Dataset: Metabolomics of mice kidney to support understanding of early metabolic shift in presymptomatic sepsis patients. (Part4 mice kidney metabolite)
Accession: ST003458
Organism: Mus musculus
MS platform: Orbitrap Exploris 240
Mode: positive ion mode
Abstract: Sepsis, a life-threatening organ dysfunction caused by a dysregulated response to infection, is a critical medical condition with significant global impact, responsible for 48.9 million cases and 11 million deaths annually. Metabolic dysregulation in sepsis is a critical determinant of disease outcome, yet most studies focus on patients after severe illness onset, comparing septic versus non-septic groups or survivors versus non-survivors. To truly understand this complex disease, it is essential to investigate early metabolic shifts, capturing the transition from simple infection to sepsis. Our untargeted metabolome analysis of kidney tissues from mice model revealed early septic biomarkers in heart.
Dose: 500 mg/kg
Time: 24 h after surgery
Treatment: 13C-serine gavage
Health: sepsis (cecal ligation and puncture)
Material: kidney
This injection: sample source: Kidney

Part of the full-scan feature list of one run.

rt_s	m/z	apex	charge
369	616.367	9.7e5	-
369	558.361	9.6e5	-
369	174.104	9.1e5	-
369	146.118	8.9e5	-
369	214.096	8.0e5	-
369	656.378	7.9e5	-
369	640.838	7.1e5	2
369	76.039	7.0e5	-
369	132.102	7.0e5	-
369	563.796	6.0e5	2
369	550.298	6.0e5	-
369	527.356	5.3e5	-
369	602.334	3.2e6	2
369	628.360	2.9e6	2
369	190.107	2.8e6	-
369	352.187	2.8e6	-
369	262.119	2.5e6	-
369	181.061	2.3e6	-
369	159.065	2.2e6	-
369	405.217	1.9e6	-
369	877.435	1.8e6	2
369	314.181	1.6e6	-
369	677.390	1.4e6	3
369	336.232	1.4e6	-
369	684.783	1.4e6	3
369	557.294	1.3e6	-
369	146.060	1.3e6	-
369	192.114	1.3e6	-
369	400.201	1.3e6	-
369	297.154	1.2e6	-
369	183.067	1.1e6	-
369	374.169	9.5e5	-
369	508.544	8.3e5	-
369	227.079	8.3e5	-
369	245.092	7.7e5	-
369	508.276	7.5e5	-
369	501.340	7.1e5	-
369	414.236	6.5e5	-
369	487.240	6.2e5	-
369	366.203	6.1e5	-
369	417.676	5.9e5	-
369	514.341	5.9e5	-
369	514.090	4.8e5	-
369	393.746	4.8e5	-
369	478.244	4.7e5	-
369	851.109	4.4e5	-
370	644.336	2.8e6	1
370	387.296	2.1e6	1
370	368.229	1.6e6	-
370	527.780	1.6e6	2
370	834.362	1.3e6	2
370	713.841	1.3e6	-
370	257.173	1.2e6	-
370	714.451	1.1e6	-
370	433.243	1.1e6	2
370	72.081	9.0e5	-
370	513.340	7.3e5	2
370	585.589	6.6e5	-
370	515.749	5.7e5	-
370	542.294	5.3e5	-
370	130.086	4.5e5	-
370	241.658	4.4e5	-
371	637.870	2.4e6	2
371	425.583	2.3e6	3
371	487.324	2.2e6	-
371	574.617	1.5e6	3
371	554.797	1.3e6	2
371	827.741	9.1e5	-
371	370.200	9.1e5	-
371	642.025	9.0e5	3
371	613.885	8.8e5	-
371	250.111	8.6e5	-
371	535.796	8.0e5	2
371	250.075	6.2e5	-
371	563.624	5.7e5	3
371	861.421	5.7e5	-
371	577.318	5.6e5	-
371	201.123	5.5e5	-
371	828.075	5.0e5	-
371	434.257	1.5e6	2
371	475.250	1.3e6	-
371	117.055	9.6e5	-
371	329.224	8.9e5	-
371	497.233	7.6e5	-
371	818.831	7.2e5	-
371	445.243	4.5e5	-
372	439.267	3.5e6	-
372	166.086	3.0e6	-
372	382.227	2.3e6	2
372	410.719	1.8e6	-
372	259.105	1.4e6	-
372	432.246	1.2e6	-
372	732.374	1.1e6	2
372	454.227	1.0e6	-
372	361.207	8.9e5	-
372	558.271	7.9e5	1
372	503.250	7.5e5	-
372	671.375	7.2e5	-
372	236.089	7.0e5	-
372	673.371	6.9e5	-
372	621.324	6.3e5	-
372	624.869	5.4e5	-
372	606.337	5.4e5	-
372	820.772	5.3e5	-
372	401.204	5.2e5	-
373	379.877	3.5e6	3
373	214.107	2.1e6	-
373	402.235	1.9e6	-
373	243.134	1.8e6	-
373	444.318	1.6e6	-
373	704.823	1.3e6	2
373	424.217	1.1e6	-
373	261.144	1.0e6	-
373	216.114	1.0e6	-
373	393.727	9.9e5	-
373	374.721	9.3e5	2
373	326.169	8.6e5	-
373	735.402	8.2e5	2
373	373.245	7.6e5	-
373	526.641	5.7e5	-
373	580.805	5.7e5	-
373	462.281	5.6e5	-
373	407.266	5.5e5	-
373	529.346	5.3e5	-
373	93.070	4.8e5	-
373	599.391	2.6e6	1
373	292.692	2.4e6	-
373	643.414	2.2e6	-
373	772.866	2.1e6	2
373	472.324	2.0e6	-
373	515.580	1.8e6	3
373	211.058	1.6e6	-
373	580.333	1.3e6	2
373	472.241	1.2e6	1
373	265.122	1.1e6	-
373	843.142	1.0e6	3
373	316.176	9.5e5	-
373	317.182	9.2e5	-
373	135.102	8.4e5	-
373	394.198	7.4e5	-
373	371.716	7.3e5	-
373	300.701	7.3e5	-
373	516.303	6.0e5	-
373	445.262	6.0e5	2
373	371.229	5.8e5	-
373	514.939	5.7e5	-
373	345.213	5.4e5	-
373	362.192	4.6e5	-
373	391.237	4.4e5	-
374	485.269	2.7e6	2
374	635.368	2.4e6	2
374	509.794	2.3e6	2
374	160.097	1.7e6	-
374	233.150	1.5e6	-
374	576.318	1.5e6	-
374	486.051	1.5e6	-
374	389.240	1.5e6	-
374	549.986	1.4e6	3
374	246.170	1.3e6	-
374	485.800	1.2e6	-
374	411.221	1.1e6	-
374	737.348	1.0e6	2
374	531.772	9.3e5	2
374	463.764	8.9e5	2
374	162.104	8.5e5	-
374	632.859	8.3e5	-
374	656.408	7.7e5	-
374	456.269	7.6e5	-
374	633.109	7.3e5	-
374	824.475	6.0e5	-
374	491.901	5.8e5	-
374	578.317	5.4e5	-
374	338.171	5.3e5	-
374	335.218	5.1e5	-
374	357.729	4.7e5	-
375	360.202	3.5e6	-
375	673.425	1.8e6	-
375	290.171	1.4e6	-
375	312.153	1.1e6	-
375	731.442	1.0e6	-
375	147.076	9.7e5	-
375	415.261	9.2e5	-
375	655.401	8.7e5	3
375	366.224	6.8e5	-
375	612.328	5.6e5	-
375	743.431	5.2e5	-
375	314.208	2.4e6	-
375	500.356	2.0e6	-
375	602.315	1.7e6	-
375	346.138	1.7e6	-
375	700.070	1.5e6	3
375	529.651	1.1e6	3
375	332.182	9.9e5	-
375	688.070	8.7e5	-
375	652.069	8.3e5	-
375	576.829	7.7e5	-
375	389.203	6.5e5	-
375	614.797	6.4e5	-
375	688.738	6.1e5	-
375	410.201	6.1e5	-
375	285.124	5.7e5	-
375	603.744	4.8e5	-
376	296.158	3.1e6	-
376	185.128	3.1e6	-
376	530.294	1.2e6	-
376	403.556	9.9e5	-
376	484.759	8.4e5	-
376	515.794	8.2e5	-
376	692.741	8.0e5	3
376	239.137	8.0e5	-
376	536.313	7.1e5	-
376	613.327	7.1e5	-
376	607.273	6.6e5	-
376	363.243	6.5e5	-
376	343.198	5.3e5	-
376	537.318	4.7e5	-
376	754.426	4.6e5	-
377	540.315	1.5e6	-
377	579.325	1.4e6	-
377	395.193	1.2e6	-
377	432.732	1.1e6	-
377	779.874	7.5e5	-
377	281.113	3.4e6	-
377	634.342	3.1e6	2
377	362.218	2.9e6	-
377	216.123	2.2e6	-
377	378.248	2.1e6	2
377	359.229	1.9e6	-
377	423.230	1.6e6	3
377	581.988	1.6e6	3
377	320.164	1.4e6	-
377	555.314	1.4e6	-
377	502.324	1.3e6	-
377	438.714	1.2e6	-
377	356.224	9.3e5	-
377	627.383	8.7e5	-
377	524.265	8.1e5	-
377	632.309	7.2e5	2
377	711.440	7.2e5	-
377	757.420	7.1e5	1
377	707.868	6.9e5	-
377	548.968	6.3e5	-
377	717.888	5.8e5	-
377	805.907	5.6e5	-
377	560.665	4.6e5	-
378	829.409	3.4e6	2
378	577.291	2.7e6	2
378	606.323	2.1e6	2
378	761.364	2.0e6	2
378	724.926	1.9e6	2
378	304.187	1.7e6	-
378	532.292	1.6e6	3
378	729.383	1.3e6	2
378	316.187	1.3e6	-
378	641.310	1.2e6	3
378	629.330	9.8e5	2
378	624.344	9.6e5	3
378	777.333	9.2e5	2
378	293.150	7.4e5	-
378	370.742	7.2e5	-
378	297.143	7.2e5	-
378	507.912	6.2e5	-
378	683.366	5.6e5	-
378	227.175	5.4e5	-
378	354.164	4.5e5	-
378	648.355	4.5e5	-
379	481.941	3.4e6	3
379	780.942	3.2e6	2
379	648.682	2.7e6	3
379	722.407	2.6e6	2
379	358.208	2.4e6	-
379	492.318	2.1e6	-
379	539.302	1.8e6	3
379	688.363	1.2e6	2
379	797.935	1.2e6	2
379	430.266	1.2e6	-
379	495.756	1.2e6	-
379	731.881	1.2e6	2
379	72.081	3.6e6	-
379	76.039	3.5e6	-
379	160.097	3.4e6	-
379	467.562	2.3e6	3
379	554.312	2.2e6	3
379	78.046	1.8e6	-
379	162.104	1.7e6	-
379	213.160	1.6e6	-
379	687.033	1.5e6	3
379	700.840	1.5e6	2
379	441.788	1.3e6	2
379	527.355	1.2e6	1
379	85.065	1.1e6	-
379	546.966	1.1e6	3
379	132.102	9.8e5	-
379	324.190	9.7e5	-
379	743.456	8.8e5	3
379	726.729	8.3e5	-
379	232.168	7.9e5	-
379	269.126	7.4e5	-
379	355.668	6.8e5	-
379	409.207	6.1e5	-
379	491.245	5.2e5	-
379	720.849	4.7e5	-
379	509.296	4.6e5	-
380	659.864	3.6e6	-
380	86.096	2.9e6	-
380	308.160	2.9e6	-
380	659.363	2.6e6	-
380	447.318	2.5e6	-
380	300.192	2.1e6	1
380	673.039	2.0e6	3
380	402.200	1.5e6	-
380	878.816	1.5e6	3
380	264.181	1.3e6	-
380	359.265	1.2e6	-
380	642.315	9.9e5	2
380	834.678	7.5e5	-
380	318.166	7.2e5	-
380	250.681	7.2e5	-
380	390.211	6.9e5	-
380	606.790	6.2e5	-
380	467.287	3.0e6	-
380	295.165	1.7e6	-
380	660.115	1.5e6	-
380	898.832	1.2e6	-
380	598.320	1.1e6	-
380	898.632	1.1e6	-
380	898.432	1.1e6	-
380	781.771	1.0e6	3
380	612.845	9.9e5	2
380	443.883	9.0e5	-
380	602.992	8.2e5	-
380	389.239	7.9e5	-
380	462.272	7.8e5	-
380	379.712	7.7e5	-
380	434.200	7.6e5	-
380	199.144	7.2e5	-
381	459.941	3.2e6	3
381	120.081	2.7e6	-
381	678.339	2.4e6	2
381	557.947	2.4e6	3
381	689.407	2.2e6	2
381	130.159	2.1e6	-
381	444.203	2.0e6	2
381	689.326	1.9e6	2
381	259.105	1.4e6	-
381	899.032	9.8e5	-
381	836.918	9.3e5	-
381	360.202	9.0e5	-
381	839.121	7.2e5	3
381	633.678	7.1e5	3
381	330.202	5.5e5	-
381	375.159	5.3e5	-
382	655.341	2.6e6	-
382	726.895	2.5e6	2
382	202.107	2.1e6	-
382	407.767	1.3e6	-
382	685.425	1.2e6	-
382	695.421	1.2e6	-
382	187.108	1.2e6	-
382	452.255	1.0e6	-
382	204.114	9.0e5	-
382	881.521	8.2e5	-
382	395.727	7.5e5	-
382	821.445	7.4e5	1
382	224.089	7.1e5	-
382	403.199	6.8e5	-
382	547.966	5.7e5	-
382	436.237	5.4e5	-
382	299.700	3.6e6	2
382	657.430	3.3e6	-
382	627.591	3.2e6	2
382	638.321	3.1e6	2
382	627.340	2.5e6	-
382	327.201	2.0e6	-
382	590.334	1.6e6	3
382	447.270	1.5e6	-
382	319.140	1.5e6	-
382	435.264	1.4e6	-
382	474.293	1.2e6	-
382	707.895	1.2e6	2
382	473.203	1.1e6	-
382	620.375	1.1e6	-
382	401.240	1.0e6	-
382	472.265	1.0e6	-
382	592.315	9.7e5	-
382	836.118	8.9e5	3
382	564.986	8.9e5	-
382	561.957	7.3e5	3
382	534.267	7.1e5	-
382	443.262	5.7e5	-
382	497.237	5.2e5	-
382	423.223	4.4e5	-
383	426.175	3.5e6	-
383	617.388	3.1e6	2
383	712.413	3.1e6	2
383	475.277	2.8e6	3
383	654.786	2.4e6	2
383	329.150	2.2e6	-
383	617.137	2.0e6	2
383	604.346	1.7e6	-
